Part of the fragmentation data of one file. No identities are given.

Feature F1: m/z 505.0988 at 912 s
mz,int
113.0236,4
175.0195,4
271.0258,4
329.0708,72
330.0724,14
505.0985,100
